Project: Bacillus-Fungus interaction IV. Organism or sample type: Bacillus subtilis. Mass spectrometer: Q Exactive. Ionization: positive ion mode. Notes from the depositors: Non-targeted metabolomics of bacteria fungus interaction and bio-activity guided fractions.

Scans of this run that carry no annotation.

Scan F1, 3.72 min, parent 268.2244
picco 268.225: 100
picco 240.196: 21
picco 136.062: 3
picco 156.052: 2
picco 89.896: 2

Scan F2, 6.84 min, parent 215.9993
picco 87.977: 100
picco 173.989: 63
picco 123.080: 5
picco 175.033: 4
